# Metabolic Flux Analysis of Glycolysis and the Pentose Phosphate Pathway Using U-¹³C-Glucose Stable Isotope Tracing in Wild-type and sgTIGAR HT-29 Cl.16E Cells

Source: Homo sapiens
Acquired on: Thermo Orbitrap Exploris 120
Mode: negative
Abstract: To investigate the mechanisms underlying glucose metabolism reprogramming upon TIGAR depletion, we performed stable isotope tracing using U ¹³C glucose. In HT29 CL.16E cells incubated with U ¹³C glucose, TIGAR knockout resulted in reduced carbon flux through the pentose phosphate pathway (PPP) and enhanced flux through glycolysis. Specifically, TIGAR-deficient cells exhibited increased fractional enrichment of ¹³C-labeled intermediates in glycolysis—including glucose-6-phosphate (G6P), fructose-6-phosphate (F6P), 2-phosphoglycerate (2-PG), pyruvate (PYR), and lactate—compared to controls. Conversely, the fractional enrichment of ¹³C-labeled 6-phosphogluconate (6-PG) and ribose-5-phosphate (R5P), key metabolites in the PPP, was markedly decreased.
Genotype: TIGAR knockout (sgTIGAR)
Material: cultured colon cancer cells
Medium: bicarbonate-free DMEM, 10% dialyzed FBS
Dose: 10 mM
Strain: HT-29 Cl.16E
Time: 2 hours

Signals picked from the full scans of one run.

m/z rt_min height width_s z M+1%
353.2099 0.40 5.4e5 3 - -
805.5792 0.40 4.9e5 5 - -
796.3423 0.40 4.8e5 2 - -
422.3277 0.40 4.3e5 2 - -
669.2778 0.40 4.1e5 2 - -
824.5808 0.40 3.8e5 4 1 52
143.1078 0.40 2.6e5 5 - -
776.5807 0.40 1.7e6 6 1 57
799.5607 0.40 1.0e6 4 - -
762.5077 0.40 8.3e5 5 - -
804.6122 0.40 7.7e5 6 - -
865.5791 0.40 7.0e5 5 - -
772.5294 0.40 6.9e5 4 - -
653.2653 0.40 6.7e5 2 - -
358.1529 0.40 6.4e5 2 - -
269.2710 0.40 5.7e5 2 - -
335.2205 0.40 4.1e5 4 - -
812.5446 0.40 4.0e5 4 - -
771.5295 0.40 3.2e5 5 - -
792.5357 0.40 3.1e5 2 - -
87.9520 0.40 2.9e5 2 - -
876.6125 0.40 2.9e5 2 - -
299.2017 0.40 2.8e5 2 - -
802.5970 0.40 1.2e6 5 1 49
776.5446 0.40 9.7e5 4 1 53
774.5452 0.40 7.6e5 4 1 41
298.2468 0.40 7.5e5 3 - -
152.0353 0.40 7.0e5 1 - -
309.2047 0.40 6.3e5 3 - -
655.2622 0.40 4.9e5 3 - -
165.0409 0.40 4.5e5 1 - -
748.5499 0.40 4.4e5 5 - -
794.5742 0.40 3.9e5 2 - -
821.5659 0.40 3.1e5 5 - -
836.5440 0.40 2.8e5 3 - -
384.2941 0.40 2.5e5 2 - -
112.9856 0.41 1.1e6 4 - -
802.5604 0.41 9.0e5 5 1 44
238.0721 0.41 8.8e5 1 - -
754.2955 0.41 7.4e5 3 - -
251.2017 0.41 7.0e5 3 - -
262.9759 0.41 6.6e5 2 - -
736.4923 0.41 4.5e5 4 - -
193.0870 0.41 3.9e5 2 - -
597.2031 0.41 3.5e5 1 - -
445.1870 0.41 3.4e5 3 - -
323.2205 0.41 3.3e5 2 - -
722.5330 0.41 2.8e5 2 - -
155.0714 0.41 2.6e5 4 - -
120.0316 0.41 2.1e5 43 - -
181.0871 0.41 2.0e5 2 - -
237.1860 0.41 1.7e6 3 1 21
814.5606 0.41 1.0e6 5 - -
774.5658 0.41 8.1e5 4 - -
90.7312 0.41 6.0e5 5 - -
87.8406 0.41 5.9e5 5 - -
793.5351 0.41 5.9e5 7 - -
756.2925 0.41 5.1e5 2 - -
778.5595 0.41 4.1e5 4 1 59
740.5236 0.41 4.0e5 4 - -
763.5111 0.41 4.0e5 4 - -
309.1530 0.41 3.9e5 2 - -
283.1373 0.41 3.6e5 2 - -
280.9867 0.41 3.0e5 2 - -
265.2172 0.41 2.8e5 2 - -
847.5820 0.41 2.3e5 3 - -
283.2279 0.41 2.2e5 3 - -
712.4924 0.41 2.1e5 3 - -
195.1389 0.42 1.9e6 1 1 18
357.1496 0.42 1.9e6 3 - -
748.5282 0.42 1.5e6 3 1 54
185.1546 0.42 1.4e6 2 - -
804.5770 0.42 1.2e6 4 - -
742.5392 0.42 7.5e5 5 1 58
217.9764 0.42 6.2e5 1 - -
715.5112 0.42 5.7e5 4 - -
299.1488 0.42 5.3e5 3 - -
410.2346 0.42 5.0e5 5 - -
295.1891 0.42 4.9e5 2 - -
339.1813 0.42 3.6e5 2 - -
599.1995 0.42 3.6e5 1 - -
641.0903 0.42 3.0e5 1 - -
821.6002 0.42 2.9e5 4 - -
84.7260 0.42 2.5e5 3 - -
734.4970 0.42 2.5e5 3 - -
873.5663 0.42 2.3e5 4 - -
534.2839 0.42 2.3e5 2 - -
764.5446 0.42 1.8e6 5 1 42
239.1289 0.42 1.5e6 2 1 21
722.5138 0.42 1.4e6 4 1 49
736.5134 0.42 1.1e6 4 1 47
625.2339 0.42 4.8e5 1 - -
267.2642 0.42 4.5e5 4 - -
169.0870 0.42 4.4e5 3 - -
801.5768 0.42 4.4e5 3 - -
313.2385 0.42 4.0e5 6 - -
249.1860 0.42 3.2e5 3 - -
672.4972 0.42 3.1e5 3 - -
373.1444 0.42 2.6e5 3 - -
791.5196 0.42 2.5e5 4 - -
125.0972 0.42 2.5e5 2 - -
554.2523 0.42 2.4e5 3 - -
899.5815 0.42 2.3e5 2 - -
433.3320 0.42 2.2e5 4 - -
778.5868 0.42 2.1e5 4 - -
135.0452 0.43 9.9e5 2 - -
349.1445 0.43 7.7e5 3 - -
144.0455 0.43 6.5e5 1 - -
73.0295 0.43 5.0e5 35 - -
151.0401 0.43 4.4e5 2 - -
362.2911 0.43 3.9e5 3 - -
197.0204 0.43 3.7e5 1 - -
627.2308 0.43 3.2e5 2 - -
745.5137 0.43 3.1e5 3 - -
326.2160 0.43 2.8e5 3 - -
287.1500 0.43 2.6e5 2 - -
168.9893 0.43 1.4e6 4 - -
207.1391 0.43 4.5e5 6 - -
195.0662 0.43 3.5e5 1 - -
223.1704 0.44 1.7e6 4 1 16
224.0564 0.44 1.5e6 2 - -
281.1734 0.44 1.2e6 2 1 16
314.2160 0.44 7.9e5 4 1 22
734.4605 0.44 6.0e5 4 1 44
688.4927 0.44 4.0e5 3 1 33
686.4764 0.44 3.9e5 4 1 60
235.1703 0.44 3.4e5 3 - -
795.5772 0.44 2.1e5 3 - -
121.0295 0.44 1.5e6 1 - -
714.5079 0.44 1.1e6 5 - -
413.2091 0.44 7.8e5 4 - -
311.2228 0.44 4.8e5 5 - -
255.1967 0.44 4.2e5 3 - -
351.1237 0.44 2.6e5 1 - -
694.4662 0.44 2.3e5 4 1 47
350.2156 0.44 2.0e5 3 - -
537.3644 0.44 2.0e5 4 - -
168.0302 0.44 2.0e5 1 - -
708.4460 0.44 8.0e5 5 1 44
285.1343 0.44 4.0e5 2 - -
225.0720 0.44 3.9e5 1 - -
94.0047 0.44 3.5e5 1 - -
314.1034 0.44 2.4e5 2 - -
233.0833 0.44 2.4e5 1 - -
586.9442 0.44 1.9e5 2 - -
872.5634 0.45 4.7e5 6 - -
300.2003 0.45 2.6e5 4 - -
267.1577 0.45 1.5e6 2 1 15
146.9660 0.45 9.1e5 2 - -
328.1191 0.45 3.0e5 3 - -
224.1656 0.45 2.4e5 2 - -
351.1343 0.45 2.2e5 1 - -
354.1087 0.45 2.1e5 2 - -
253.1809 0.45 2.0e5 3 - -
241.1809 0.46 5.0e5 3 - -
706.4300 0.46 4.2e5 4 1 47
680.4142 0.46 3.6e5 5 - -
245.1394 0.46 2.4e5 2 - -
230.9969 0.46 6.7e5 2 - -
277.1448 0.46 5.4e5 3 1 18
84.9907 0.46 4.2e5 2 - -
279.1577 0.46 3.7e5 2 - -
760.5691 0.46 2.8e5 5 - -
257.1395 0.46 2.5e5 4 - -
656.3570 0.46 2.1e5 4 - -
265.1574 0.46 2.0e5 2 - -
182.0095 0.47 5.0e5 1 - -
233.1547 0.47 2.8e5 5 - -
183.0047 0.47 1.4e6 1 - -
630.3416 0.47 3.1e5 4 1 51
283.1340 0.47 2.9e5 2 - -
654.3412 0.47 2.6e5 5 1 39
251.1653 0.47 2.1e5 6 - -
253.1418 0.48 1.4e6 2 1 12
241.0731 0.48 1.3e6 2 1 10
146.9660 0.48 1.2e6 1 - -
733.5503 0.48 3.5e5 6 1 50
162.9824 0.48 1.7e6 1 - -
93.0094 0.48 1.3e6 1 - -
761.5817 0.48 9.2e5 6 1 46
253.1234 0.48 3.9e5 2 1 25
236.0962 0.48 3.4e5 2 - -
591.3415 0.48 1.9e5 5 - -
273.1272 0.49 9.0e5 5 - -
759.5657 0.49 6.5e5 5 - -
213.1496 0.49 4.4e5 3 - -
628.3257 0.49 2.4e5 5 - -
594.3414 0.49 2.0e5 4 1 37
236.1054 0.49 1.9e6 2 1 13
195.1390 0.49 1.4e6 1 - -
215.0020 0.49 1.3e6 1 1 8
582.3418 0.49 1.0e6 5 1 34
295.1340 0.49 9.9e5 3 1 17
227.1653 0.49 6.9e5 4 - -
581.3292 0.49 6.7e5 5 - -
265.1421 0.49 4.4e5 3 - -
606.3414 0.49 4.2e5 5 1 25
209.0676 0.49 3.6e5 1 - -
378.1534 0.49 3.4e5 2 - -
135.0452 0.49 3.0e5 1 - -
534.3202 0.49 2.7e5 5 - -
220.1468 0.49 2.2e5 2 - -
165.9791 0.49 2.1e5 1 - -
221.1547 0.49 1.1e6 3 1 20
205.1234 0.49 3.9e5 2 - -
309.1706 0.49 3.8e5 4 1 20
283.1915 0.50 5.3e5 4 1 14
273.6289 0.50 2.7e5 5 - -
271.1915 0.50 2.3e5 4 - -
243.1965 0.50 2.3e5 6 - -
375.1788 0.50 2.0e5 2 - -
98.9491 0.50 1.9e5 1 - -
315.2541 0.50 2.9e5 4 - -
237.1860 0.51 4.8e5 2 - -
213.1496 0.51 1.3e6 4 1 15
554.3094 0.51 6.2e5 4 1 27
555.2937 0.51 6.1e5 4 - -
414.2133 0.51 5.5e5 3 1 19
281.1759 0.51 4.0e5 2 - -
257.1758 0.51 3.6e5 4 - -
85.9996 0.51 3.1e5 9 - -
99.0088 0.51 2.2e5 3 - -
251.1262 0.52 3.3e5 2 - -
281.1184 0.52 3.3e5 2 - -
373.1040 0.52 2.6e5 3 - -
634.2763 0.52 1.9e5 5 - -
172.0404 0.52 3.0e5 1 - -
531.2932 0.52 2.6e5 4 - -
269.1395 0.53 1.8e6 2 1 16
72.9931 0.53 3.5e5 3 - -
259.1115 0.53 1.9e5 2 - -
554.2894 0.53 1.9e6 4 - -
181.1234 0.53 1.2e6 3 1 13
191.1078 0.53 7.9e5 2 1 15
147.0816 0.53 3.6e5 2 - -
203.0020 0.53 3.0e5 1 - -
219.0663 0.53 3.0e5 2 - -
244.1377 0.53 2.6e5 2 - -
613.2507 0.53 2.3e5 3 - -
153.8686 0.53 1.9e5 4 - -
225.1107 0.54 7.0e5 1 - -
270.2075 0.54 5.0e5 1 - -
297.1132 0.54 3.7e5 2 - -
273.1343 0.54 3.4e5 2 - -
909.5503 0.54 3.0e5 3 1 56
226.0180 0.54 2.4e5 1 - -
492.2733 0.54 2.3e5 3 - -
810.5304 0.54 2.1e5 3 1 56
530.2891 0.54 8.1e5 4 - -
129.0558 0.54 6.1e5 2 - -
134.8947 0.54 5.6e5 3 - -
300.0878 0.54 4.7e5 1 - -
285.2072 0.54 4.6e5 3 - -
610.2765 0.54 3.1e5 4 - -
608.2607 0.54 2.5e5 4 - -
588.2920 0.54 1.9e5 3 - -
786.5293 0.54 1.9e6 2 1 47
835.5344 0.54 1.8e6 2 1 51
760.5137 0.54 1.7e6 2 1 43
758.4978 0.54 1.7e6 2 1 54
628.3624 0.54 1.1e6 2 1 35
732.4823 0.54 1.0e6 2 1 38
833.5187 0.54 1.0e6 2 1 67
504.2734 0.54 9.2e5 3 1 29
861.5501 0.54 8.2e5 2 1 56
885.5503 0.54 7.8e5 2 1 45
201.1496 0.54 7.3e5 2 - -
225.1496 0.54 6.3e5 4 - -
508.3409 0.54 6.0e5 2 1 26
883.5347 0.54 5.8e5 3 1 57
492.3460 0.54 5.4e5 4 1 29
857.5185 0.54 5.0e5 2 1 44
538.3515 0.54 4.9e5 3 1 29
881.5187 0.54 4.5e5 2 1 44
863.5658 0.54 4.3e5 2 - -
509.2884 0.54 4.2e5 2 - -
201.1132 0.54 4.0e5 1 - -
502.2577 0.54 3.4e5 2 - -
125.0972 0.54 2.6e5 1 - -
136.8917 0.54 2.3e5 2 - -
530.3020 0.54 2.3e5 2 - -
585.3525 0.54 2.2e5 4 - -
338.1222 0.54 2.0e5 1 - -
596.3932 0.54 1.8e5 2 - -
464.3146 0.55 1.4e6 2 1 24
211.1340 0.55 1.2e6 2 1 17
602.3465 0.55 1.2e6 2 1 30
807.5030 0.55 1.2e6 2 1 57
626.3464 0.55 9.6e5 2 1 46
537.3311 0.55 9.2e5 2 1 29
506.3252 0.55 8.2e5 2 1 36
329.2335 0.55 8.2e5 2 1 23
568.3622 0.55 7.5e5 2 1 32
604.3626 0.55 6.3e5 2 1 34
297.1344 0.55 6.0e5 1 - -
243.1602 0.55 5.9e5 2 - -
198.0772 0.55 5.9e5 2 - -
566.3827 0.55 5.7e5 2 1 33
335.1477 0.55 5.6e5 1 - -
557.3206 0.55 5.5e5 2 - -
167.1078 0.55 5.3e5 2 - -
563.3465 0.55 5.3e5 2 1 36
287.2229 0.55 5.2e5 2 - -
339.0407 0.55 4.9e5 1 - -
255.1602 0.55 4.8e5 1 - -
267.1027 0.55 3.9e5 1 - -
568.3988 0.55 3.8e5 2 1 25
583.3354 0.55 3.5e5 2 - -
341.0378 0.55 3.5e5 1 - -
215.1653 0.55 3.4e5 1 - -
565.3622 0.55 3.4e5 2 - -
256.1918 0.55 3.3e5 1 - -
359.0885 0.55 3.3e5 2 - -
859.5348 0.55 3.0e5 2 1 58
784.5138 0.55 2.8e5 3 - -
608.3928 0.55 2.7e5 2 - -
664.3816 0.55 2.6e5 3 - -
367.1550 0.55 2.4e5 2 - -
345.1554 0.55 2.4e5 1 - -
634.3338 0.55 2.2e5 2 - -
239.1290 0.55 2.1e5 2 - -
271.1551 0.55 2.1e5 2 - -
805.4869 0.55 2.0e5 2 1 79
466.3304 0.55 1.9e5 2 - -
172.9914 0.55 1.8e6 1 - -
526.2943 0.55 1.5e6 2 1 28
193.0904 0.55 1.5e6 1 - -
526.3147 0.55 1.4e6 2 1 25
540.3672 0.55 1.1e6 2 1 28
365.1176 0.55 8.5e5 1 - -
229.1445 0.55 8.0e5 1 - -
578.3464 0.55 7.1e5 2 1 31
462.2991 0.55 6.8e5 1 1 27
163.0612 0.55 6.3e5 1 - -
197.1183 0.55 6.0e5 2 - -
277.0176 0.55 5.9e5 1 - -
287.1400 0.55 5.8e5 1 - -
401.0877 0.55 5.6e5 1 - -
502.2941 0.55 5.5e5 2 1 34
636.3495 0.55 5.4e5 2 1 25
241.1446 0.55 5.3e5 3 - -
639.3961 0.55 4.9e5 1 1 36
450.2069 0.55 4.8e5 1 - -
600.3310 0.55 4.7e5 2 1 40
249.0322 0.55 4.6e5 1 - -
566.3463 0.55 4.4e5 2 1 31
227.1289 0.55 4.4e5 2 - -
165.0557 0.55 4.3e5 1 - -
205.0506 0.55 4.3e5 1 - -
662.3652 0.55 4.2e5 2 1 34
255.1027 0.55 4.1e5 1 - -
387.2119 0.55 4.0e5 1 - -
141.0922 0.55 3.6e5 2 - -
444.1874 0.55 3.4e5 1 - -
450.2990 0.55 3.0e5 2 - -
215.1289 0.55 2.7e5 2 - -
223.1340 0.55 2.6e5 2 - -
183.1027 0.55 2.5e5 2 - -
513.2024 0.55 2.4e5 1 - -
133.0659 0.55 2.4e5 1 - -
121.0295 0.55 2.4e5 2 - -
435.2518 0.55 2.2e5 2 - -
213.1133 0.55 2.1e5 1 - -
464.2784 0.55 2.1e5 2 - -
535.3152 0.55 2.1e5 2 - -
739.4124 0.55 2.1e5 1 - -
725.3885 0.55 2.0e5 1 - -
287.1501 0.55 1.9e5 2 - -
678.3987 0.55 1.9e5 2 - -
450.2626 0.56 1.5e6 2 1 24
498.2892 0.56 1.2e6 2 1 29
173.1183 0.56 1.2e6 1 - -
221.0819 0.56 1.2e6 1 - -
285.1261 0.56 1.0e6 1 - -
134.0472 0.56 9.7e5 1 - -
699.4172 0.56 8.9e5 2 1 45
452.2782 0.56 8.6e5 2 1 27
270.1170 0.56 8.5e5 2 - -
514.3245 0.56 5.8e5 2 1 31
476.2783 0.56 5.7e5 2 1 37
129.0921 0.56 5.1e5 2 - -
540.3307 0.56 5.1e5 2 - -
713.3970 0.56 4.8e5 2 1 35
123.9021 0.56 2.9e5 1 - -
702.3919 0.56 2.9e5 1 1 41
653.3759 0.56 2.5e5 2 - -
711.3811 0.56 2.2e5 2 - -
248.0800 0.56 2.2e5 1 - -
289.1017 0.56 1.8e6 2 1 21
333.0915 0.56 1.3e6 1 1 18
777.4496 0.56 6.9e5 2 1 38
751.4341 0.56 5.0e5 2 1 44
163.0765 0.56 4.3e5 2 - -
256.1014 0.56 2.5e5 2 - -
397.1868 0.56 2.2e5 2 - -
749.4179 0.56 2.1e5 2 - -
418.0691 0.57 1.6e6 2 1 19
74.0070 0.57 1.3e6 1 - -
415.0945 0.57 5.1e5 2 - -
171.0598 0.57 3.7e5 1 - -
